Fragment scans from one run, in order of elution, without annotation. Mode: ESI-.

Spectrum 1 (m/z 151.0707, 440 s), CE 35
107.0497 3
93.0340 100

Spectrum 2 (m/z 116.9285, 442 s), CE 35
116.9279 56
99.9252 100
73.0290 7

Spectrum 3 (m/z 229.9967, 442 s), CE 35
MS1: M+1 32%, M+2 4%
229.9958 37
209.9885 7
174.1641 5
162.0227 22
161.9887 20
161.0149 100
151.0396 9
147.0193 13
141.0087 14
115.0295 19
114.0219 15
72.9946 5
61.9682 6
53.9751 5
43.9083 5

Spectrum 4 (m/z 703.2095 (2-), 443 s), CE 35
961.3041 1
830.2471 1
788.2615 1
787.2585 2
703.2065 100
681.1927 1
660.1884 1
554.6624 1
512.2101 1
494.1999 1
483.2013 1
482.1989 5
446.1096 2
445.1064 13
439.1571 1
438.1497 1
390.1298 2
372.1187 1
357.1515 1
320.0880 3
302.0775 2
300.1306 4
280.0797 3
279.0764 25
247.9942 1
246.9910 15
243.1090 1
213.0622 1
186.0880 1
178.2953 2
169.0615 1
167.0345 8
165.0221 1
163.0397 1
123.0447 2
96.9598 4

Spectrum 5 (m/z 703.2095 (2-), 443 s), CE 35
831.2516 5
830.2491 5
789.2607 4
788.2612 9
787.2574 6
705.2078 4
681.6949 4
512.2085 4
483.2022 9
482.1989 19
447.1069 6
446.1097 23
445.1067 39
391.1326 4
390.1297 7
357.1523 6
320.0882 10
302.0776 9
301.1336 5
300.1308 19
280.0798 38
279.0765 100
248.9870 4
247.9944 11
246.9911 58
213.0624 4
187.0832 4
186.0879 5
178.2993 8
169.0614 5
168.0379 6
167.0345 38
165.0223 4
163.0396 4
123.0448 9
96.9598 17

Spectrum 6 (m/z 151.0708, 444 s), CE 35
151.0703 8
122.1311 3
107.0497 4
106.0769 44
95.1259 3
93.0340 100
88.0665 77
86.0508 29
80.9471 3
44.9979 3
41.9999 3

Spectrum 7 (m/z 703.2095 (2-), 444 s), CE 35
789.2610 6
788.2617 5
787.2589 5
705.2094 92
682.1929 5
660.6933 6
555.6656 5
512.2081 6
483.2014 9
482.1988 18
447.1065 13
446.1095 21
445.1065 32
390.1298 8
321.0919 4
320.0877 10
303.0804 4
302.0775 8
301.1333 6
300.1308 18
281.0823 9
280.0796 37
279.0764 100
248.9868 11
247.9941 12
246.9910 50
243.1094 5
186.0878 5
168.0380 7
167.0345 36
149.6326 7
149.6229 10
149.6131 8
149.6037 4
123.0447 12
96.9597 13

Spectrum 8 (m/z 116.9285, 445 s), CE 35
116.9279 57
99.9252 100
73.0290 5

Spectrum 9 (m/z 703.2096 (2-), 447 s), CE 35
1294.4430 1
1232.5692 1
1114.1499 1
967.5470 1
963.3422 1
906.4943 1
830.2495 1
787.2629 2
703.2074 100
681.1932 2
548.2287 1
512.2098 1
482.1993 6
446.1092 2
445.1064 13
430.3713 1
390.1295 2
357.1514 1
320.0882 2
302.0772 2
300.1312 3
280.0795 3
279.0765 22
247.9947 1
246.9911 15
243.1091 1
211.0717 1
178.2979 8
169.0616 1
168.0376 1
167.0344 7
163.0394 1
156.0412 1
123.0447 3
98.0243 1
96.9597 4

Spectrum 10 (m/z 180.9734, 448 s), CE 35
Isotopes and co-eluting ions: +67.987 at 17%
136.9830 17
132.9902 2
112.9848 5
96.9595 8
94.9936 3
92.9933 44
92.9194 12
90.9038 2
68.9953 13
66.9986 3
49.0035 30
44.9978 100

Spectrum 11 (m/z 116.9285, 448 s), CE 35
116.9279 59
99.9252 100
73.0291 7

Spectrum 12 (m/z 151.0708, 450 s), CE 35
151.0700 10
145.0297 3
106.0770 59
96.0212 5
93.0340 25
92.0262 8
90.9985 6
88.0665 100
86.0509 32
82.9934 4
75.0046 4
44.9978 6

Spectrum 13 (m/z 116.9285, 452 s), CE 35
116.9279 55
99.9252 100
73.0290 5

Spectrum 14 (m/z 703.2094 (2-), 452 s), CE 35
961.3123 1
874.2748 2
831.2499 2
830.2486 6
787.2586 2
760.2097 1
703.2073 100
555.1644 2
554.6625 5
512.2102 3
494.1979 1
483.2024 2
482.1993 9
451.1585 1
445.1068 4
439.1582 1
390.1292 1
357.1520 2
320.0882 3
302.0774 2
300.1308 6
280.0800 5
279.0766 37
247.9942 2
246.9911 36
243.1093 2
213.0625 1
187.0833 1
186.0878 2
178.2949 6
169.0612 1
167.0345 13
165.0219 2
163.0398 1
123.0449 2
96.9598 3

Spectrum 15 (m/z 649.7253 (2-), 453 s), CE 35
616.1600 10
584.6972 4
584.1935 9
566.6852 3
566.1834 8
560.1407 7
559.1378 53
493.6669 15
493.1657 66
484.1597 7
458.6465 19
458.1450 100
450.1303 5
446.1105 3
445.1068 6
394.1107 5
393.1079 38
373.1087 6
372.6118 3
357.1515 41
344.5999 4
316.0894 4
307.5774 3
300.1307 14
287.5784 7
279.0764 8
279.0641 6
243.1089 14
187.0830 10
186.0877 8
178.3009 7
178.2906 5
169.0722 3
169.0613 6
130.0616 4
110.0241 4

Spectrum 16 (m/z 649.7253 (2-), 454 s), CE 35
617.1624 7
616.1600 6
585.1971 6
584.6957 17
566.6850 20
561.1392 12
560.1409 41
559.1376 55
494.1672 33
493.6669 91
493.1656 30
484.6618 9
459.6460 5
459.1466 40
458.6464 100
458.1449 47
445.1056 5
394.1111 23
393.1081 46
373.6109 6
373.1116 7
364.6007 6
358.1544 19
357.1515 58
301.1339 6
300.1305 15
279.5668 6
279.0765 9
279.0641 7
243.1090 18
187.0831 12
186.0879 8
178.2934 11
169.0613 7
130.0618 6
110.0243 5

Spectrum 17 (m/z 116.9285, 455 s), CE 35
116.9279 58
99.9252 100
73.0290 4

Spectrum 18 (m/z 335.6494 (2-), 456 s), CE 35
596.2892 2
497.2769 4
496.2729 17
479.2652 5
478.2631 29
462.2659 3
335.6488 100
326.6436 4
289.8839 4
261.8896 22
245.8955 3
243.8792 24
232.9840 2
231.0046 2
230.9876 5
198.9359 8
186.9984 7
182.9869 4
178.3033 3
178.2938 11
170.9407 6
166.9922 2
154.9461 3
142.9457 5
124.0067 4
116.9954 4
114.9512 3
113.0239 12
106.9805 4
98.9564 2
95.0136 3
87.0083 4
85.0290 13
79.9569 4
75.0083 28
71.0134 10

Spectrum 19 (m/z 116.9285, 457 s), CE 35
104.0366 2
100.9254 100
73.0291 5
71.0500 3
59.0134 3
43.0601 2

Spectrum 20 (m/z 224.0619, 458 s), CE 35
224.0612 5
96.9595 100
89.9164 3
79.9569 6

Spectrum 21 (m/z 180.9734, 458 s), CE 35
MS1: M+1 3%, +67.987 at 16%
136.9830 16
132.9899 2
112.9851 5
104.9952 3
92.9933 40
92.9195 11
90.9039 3
68.9953 18
66.9985 4
49.0035 28
44.9978 100

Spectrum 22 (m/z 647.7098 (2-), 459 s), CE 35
1142.1910 2
852.2333 2
719.2512 12
582.6733 2
582.1785 11
573.1735 4
537.1931 15
508.1111 2
491.6514 6
491.1501 32
485.1012 6
482.1457 5
467.1521 7
456.6319 6
456.1294 31
449.1427 3
446.1092 10
445.1065 100
439.1578 6
373.1143 2
372.9486 2
326.1112 6
300.1308 14
280.0797 7
279.0765 98
213.0623 6
186.0878 4
178.2998 14
178.2900 5
169.0618 3
166.0138 3
156.0412 6
99.0196 3
98.0244 2
96.9599 3

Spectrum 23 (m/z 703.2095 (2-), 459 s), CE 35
961.3092 2
874.2730 2
831.2507 2
830.2499 7
760.2081 1
703.2075 100
598.6799 1
598.1802 1
576.6763 2
555.1647 4
554.6638 7
519.6431 2
512.2095 2
494.1995 2
483.2018 2
482.1997 11
445.1078 2
439.1570 2
390.1284 1
357.1520 3
320.0882 2
302.0778 3
300.1310 9
280.0798 5
279.0766 42
247.9944 2
246.9912 46
243.1100 2
213.0623 2
187.0836 2
186.0882 2
178.3010 3
178.2909 3
167.0346 17
123.0448 2
96.9599 2

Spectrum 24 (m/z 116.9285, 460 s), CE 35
116.9279 58
99.9252 100
73.0290 4

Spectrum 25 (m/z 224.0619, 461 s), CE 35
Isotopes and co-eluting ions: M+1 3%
224.0607 3
96.9595 100
79.9569 5

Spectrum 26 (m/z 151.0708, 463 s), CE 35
151.0701 10
145.9276 4
130.9945 5
106.0770 56
102.9995 7
93.0340 15
92.0262 5
90.9986 6
88.0665 100
86.0509 32
75.0049 8
65.0029 4
54.9985 5
43.0447 3
40.0599 4

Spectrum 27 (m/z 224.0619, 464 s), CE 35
224.0609 3
96.9595 100
89.9164 2
79.9569 5

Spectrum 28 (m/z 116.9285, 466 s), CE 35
116.9279 57
99.9252 100
73.0291 5

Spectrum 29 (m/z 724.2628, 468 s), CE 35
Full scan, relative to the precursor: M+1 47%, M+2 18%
724.2620 22
678.2542 8
634.2632 4
556.2339 2
516.2393 3
274.9487 20
256.9385 11
227.9356 3
212.9491 3
195.9460 4
194.9384 3
184.9535 9
183.9465 3
182.9375 3
170.9384 4
156.9228 4
154.9434 18
142.9434 4
126.9485 15
116.9279 100
100.9330 11
99.9253 3

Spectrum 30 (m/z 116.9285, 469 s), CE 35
116.9279 58
99.9252 100
73.0290 4

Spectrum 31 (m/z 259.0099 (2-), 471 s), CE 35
259.0086 38
238.9933 7
219.5323 11
219.0652 6
219.0306 44
218.9870 5
216.9802 25
213.1484 5
211.5189 10
202.9644 3
199.1333 7
199.1148 4
199.0003 4
198.9816 5
197.1537 6
195.0044 8
192.9883 4
189.0546 4
174.9980 64
170.9865 4
154.9918 98
149.6335 6
149.6237 9
149.6134 8
149.6038 4
146.9379 10
145.0076 6
139.0394 4
137.0237 29
123.0081 52
121.0290 3
111.0055 3
102.9482 14
95.0133 4
80.9646 4
79.9569 100

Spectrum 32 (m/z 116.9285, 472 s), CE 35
116.9279 59
99.9252 100
73.0291 5

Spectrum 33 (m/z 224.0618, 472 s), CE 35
224.0609 3
96.9595 100
79.9568 5

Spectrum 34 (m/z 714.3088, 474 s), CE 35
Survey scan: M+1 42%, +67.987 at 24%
646.3201 100
627.3403 13
544.5377 12
468.2720 16
432.0317 12
394.0372 13
343.7815 11
290.9735 11
139.1103 11
113.0240 25
98.8723 11

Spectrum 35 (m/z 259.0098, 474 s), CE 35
216.9799 3
213.1489 2
174.9981 13
154.9919 33
146.9382 2
145.0081 3
137.0238 21
124.0164 2
124.0116 2
123.0081 33
102.9483 8
95.0134 7
80.9647 3
79.9569 100
68.9954 2
58.9585 3

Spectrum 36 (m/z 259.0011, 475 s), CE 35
219.0306 3
216.9803 2
174.9980 15
154.9919 37
146.9380 3
145.0076 3
137.0237 17
124.0162 2
123.0081 33
104.9951 2
102.9482 8
95.0133 6
80.9647 3
79.9569 100
75.0083 2
74.9904 2
58.9585 5

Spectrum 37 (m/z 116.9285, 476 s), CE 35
116.9279 60
99.9252 100
73.0290 4

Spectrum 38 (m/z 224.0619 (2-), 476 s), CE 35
351.1636 8
224.0614 61
178.2943 3
117.9986 2
96.9597 100
79.9569 2

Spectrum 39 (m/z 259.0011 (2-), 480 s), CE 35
239.0128 3
238.9935 7
219.5325 6
219.0650 2
219.0306 26
219.0063 3
218.9869 8
216.9801 14
213.1486 6
211.5189 5
210.9813 2
202.9645 3
199.1153 2
199.0003 4
198.9815 6
197.1537 4
195.0043 15
192.9896 2
190.9921 4
189.0549 2
178.2948 4
174.9980 84
171.0058 2
170.9867 3
154.9918 100
152.9959 2
146.9379 4
145.0075 7
142.9920 3
137.0237 17
132.9901 2
123.0081 30
121.0289 2
102.9482 7
95.0135 2
79.9569 59

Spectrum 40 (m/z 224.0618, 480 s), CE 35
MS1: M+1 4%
224.0610 4
96.9596 100
79.9569 5

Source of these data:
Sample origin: Homo sapiens
Mass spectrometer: Thermo Orbitrap Fusion Lumos Tribrid
Treatment: CD19 CAR T cell therapy
Time: day 28 after CAR T infusion
Method: reversed-phase negative
Material: bone marrow serum
Clinical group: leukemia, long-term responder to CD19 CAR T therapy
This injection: outcome: Long-term responders
Project: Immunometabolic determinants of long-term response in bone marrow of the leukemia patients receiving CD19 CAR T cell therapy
